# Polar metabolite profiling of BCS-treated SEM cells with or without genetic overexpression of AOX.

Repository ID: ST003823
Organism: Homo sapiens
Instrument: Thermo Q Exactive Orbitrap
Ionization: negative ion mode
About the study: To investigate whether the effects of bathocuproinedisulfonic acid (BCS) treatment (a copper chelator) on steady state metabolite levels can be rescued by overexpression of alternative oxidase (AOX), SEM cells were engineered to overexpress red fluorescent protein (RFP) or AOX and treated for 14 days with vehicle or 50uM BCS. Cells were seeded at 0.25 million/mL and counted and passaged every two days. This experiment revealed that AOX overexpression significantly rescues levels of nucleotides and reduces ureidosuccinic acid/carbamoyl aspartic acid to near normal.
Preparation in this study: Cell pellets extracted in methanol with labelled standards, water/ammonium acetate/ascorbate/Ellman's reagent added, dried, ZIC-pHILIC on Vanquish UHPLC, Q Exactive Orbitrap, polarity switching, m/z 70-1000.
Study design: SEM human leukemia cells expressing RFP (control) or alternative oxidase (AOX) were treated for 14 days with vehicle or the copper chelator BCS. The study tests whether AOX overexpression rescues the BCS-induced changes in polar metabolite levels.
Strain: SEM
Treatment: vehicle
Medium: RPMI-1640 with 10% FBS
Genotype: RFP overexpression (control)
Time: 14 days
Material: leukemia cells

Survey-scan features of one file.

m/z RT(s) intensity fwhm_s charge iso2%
249.061 428 8.7e5 9 - -
386.973 428 4.4e5 9 - -
340.991 428 4.4e5 6 - -
378.988 428 4.1e5 10 - -
753.979 428 3.8e5 9 - -
557.019 428 3.5e5 8 - -
116.035 428 2.6e5 13 - -
381.031 428 2.6e5 12 - -
231.051 428 2.4e5 10 - -
141.019 428 2.3e5 6 - -
774.959 428 2.2e5 7 - -
207.051 428 1.8e5 30 - -
363.039 428 1.8e5 10 - -
732.989 428 1.8e5 6 - -
595.974 428 1.8e5 8 - -
256.046 428 1.5e5 7 - -
439.045 428 1.4e5 7 - -
108.003 428 1.3e5 11 - -
134.049 428 1.3e5 7 - -
288.975 428 1.1e5 9 - -
293.051 428 1.1e5 7 - -
130.039 428 1.0e5 9 - -
207.023 428 9.0e4 8 - -
112.040 428 7.7e4 10 - -
229.958 428 7.0e4 12 - -
215.056 428 6.9e4 6 - -
227.092 428 6.6e4 9 - -
289.055 428 6.4e4 5 - -
388.970 428 5.9e4 9 - -
364.954 429 3.5e5 10 - -
333.046 429 1.2e5 9 - -
365.946 429 9.3e4 9 - -
752.977 429 1.0e6 9 - -
142.015 429 4.3e5 10 - -
731.994 429 3.4e5 6 - -
171.066 429 2.7e5 54 - -
754.973 429 2.6e5 9 - -
157.025 429 2.2e5 9 - -
189.040 429 2.2e5 9 - -
126.020 429 2.2e5 10 - -
744.988 429 2.0e5 6 - -
167.000 429 1.9e5 10 - -
558.022 429 1.3e5 5 - -
113.036 429 1.3e5 12 - -
151.051 429 1.1e5 9 - -
154.996 429 9.2e4 7 - -
250.065 429 8.8e4 6 - -
389.052 429 8.8e4 10 - -
179.035 429 8.7e4 6 - -
345.024 429 7.7e4 4 - -
402.946 429 7.2e4 8 - -
201.088 429 6.7e4 7 - -
274.057 429 6.6e4 9 - -
571.017 429 6.6e4 6 - -
324.065 429 6.4e4 9 - -
135.056 429 5.9e4 7 - -
273.072 430 1.5e5 9 - -
120.999 431 9.6e5 6 - -
565.005 431 7.1e5 6 1 10
593.959 431 6.9e5 9 1 -
177.040 431 6.3e5 82 - -
518.963 431 5.2e5 9 1 25
291.008 431 3.9e5 8 - -
153.067 431 3.6e5 10 - -
292.011 431 3.3e5 9 - -
122.007 431 3.1e5 10 - -
91.249 431 2.8e5 10 - -
187.025 431 2.3e5 10 - -
127.004 431 2.3e5 10 - -
319.048 431 2.2e5 7 - -
381.969 431 2.1e5 9 - -
334.990 431 1.9e5 10 - -
373.022 431 1.8e5 15 - -
564.009 431 1.6e5 6 - -
493.063 431 1.6e5 9 - -
232.006 431 1.6e5 9 - -
280.069 431 1.6e5 8 - -
127.076 431 1.3e5 62 - -
275.021 431 1.2e5 6 - -
389.016 431 1.2e5 7 - -
201.982 431 1.1e5 31 - -
109.041 431 1.0e5 10 - -
241.035 431 1.0e5 7 - -
159.030 431 9.5e4 13 - -
387.976 431 8.1e4 7 - -
229.083 431 7.3e4 9 - -
215.838 431 7.2e4 9 - -
580.004 431 6.8e4 7 - -
201.077 431 6.2e4 6 - -
244.007 431 6.1e4 9 - -
102.028 431 6.0e4 6 - -
296.476 432 1.4e5 7 - -
533.984 432 9.4e4 10 - -
197.031 432 5.0e5 9 - -
115.004 432 4.6e5 12 - -
203.020 432 3.2e5 9 - -
165.067 432 2.4e5 10 - -
231.014 432 2.3e5 7 - -
579.001 432 1.9e5 10 - -
270.101 432 1.8e5 7 - -
318.932 432 1.8e5 10 - -
201.113 432 1.7e5 37 - -
167.992 432 1.3e5 9 - -
298.003 432 1.2e5 9 - -
74.025 432 1.1e5 10 - -
291.036 432 9.1e4 6 - -
304.067 432 8.6e4 6 - -
197.045 432 8.5e4 9 - -
394.041 432 8.4e4 3 - -
149.045 432 7.8e4 9 - -
183.077 432 7.3e4 9 - -
129.059 432 6.8e4 9 - -
465.100 432 6.5e4 11 - -
287.041 432 6.1e4 16 - -
586.992 433 3.8e5 3 1 13
294.993 433 3.1e5 15 - -
406.993 433 2.2e5 5 - -
423.060 433 1.5e5 11 - -
502.981 433 1.3e5 7 - -
152.996 434 9.4e5 9 - -
241.020 434 8.4e5 7 - -
126.905 434 7.3e5 12 - -
150.002 434 6.5e5 10 - -
193.024 434 4.5e5 13 - -
151.026 434 1.7e5 9 - -
431.094 434 1.7e5 10 - -
425.003 434 1.7e5 8 - -
125.002 434 1.5e5 7 - -
410.047 434 1.5e5 12 - -
275.041 434 1.4e5 10 - -
274.481 434 1.4e5 9 - -
159.997 434 1.3e5 6 - -
275.980 434 1.2e5 6 - -
387.821 434 1.1e5 10 - -
152.035 434 8.4e4 31 - -
117.075 434 8.1e4 9 - -
485.077 434 6.9e4 7 - -
94.980 435 7.2e5 6 - -
245.039 435 4.1e5 10 1 -
385.052 435 2.4e5 9 - -
131.023 435 1.4e5 13 - -
219.015 435 1.3e5 24 - -
228.013 435 8.2e4 8 - -
421.003 435 7.4e4 7 - -
183.012 435 7.2e4 12 - -
227.092 435 6.1e4 6 - -
188.101 435 5.7e4 12 - -
130.023 437 1.1e6 13 - -
199.170 437 6.2e5 143 - -
405.028 437 5.0e5 6 1 -
124.023 437 4.5e5 60 - -
187.098 437 3.5e5 25 - -
185.118 437 1.4e5 116 - -
305.052 437 1.0e5 14 - -
177.092 437 1.0e5 63 - -
367.006 437 9.8e4 12 - -
507.035 437 9.4e4 9 - -
244.024 437 9.0e4 5 - -
525.045 437 8.9e4 13 - -
334.995 437 8.6e4 12 - -
281.028 437 7.9e4 9 - -
86.033 437 7.6e4 7 - -
221.082 437 7.1e4 7 - -
402.107 437 6.5e4 7 - -
549.025 437 6.3e4 32 - -
319.987 437 6.2e4 7 - -
691.184 437 6.1e4 4 - -
619.039 437 5.9e4 4 - -
259.985 438 3.2e5 5 - -
258.985 438 3.1e5 8 - -
395.020 438 9.1e4 6 - -
334.975 438 6.4e4 33 - -
243.032 438 2.2e5 9 - -
265.056 438 2.1e5 11 - -
343.029 438 1.7e5 8 - -
164.989 438 1.5e5 18 - -
98.025 438 1.4e5 88 - -
135.945 438 1.3e5 60 - -
217.016 438 1.2e5 12 - -
293.997 438 8.8e4 15 - -
303.045 438 8.3e4 29 - -
183.000 438 7.4e4 16 - -
120.070 440 9.6e5 13 - -
380.986 440 6.1e5 27 - -
182.995 440 1.6e5 22 - -
249.150 440 1.3e5 53 - -
255.062 440 1.0e5 9 - -
423.039 440 1.0e5 6 - -
135.045 440 8.3e4 48 - -
382.982 440 6.0e4 24 - -
138.002 441 9.0e5 28 - -
115.059 441 2.6e5 13 - -
136.040 441 2.6e5 138 - -
151.061 441 2.4e5 13 - -
170.008 441 2.0e5 54 - -
460.078 441 1.9e5 18 - -
379.978 441 1.6e5 24 - -
215.020 441 1.5e5 10 - -
381.990 441 9.6e4 24 - -
131.071 441 8.6e4 54 - -
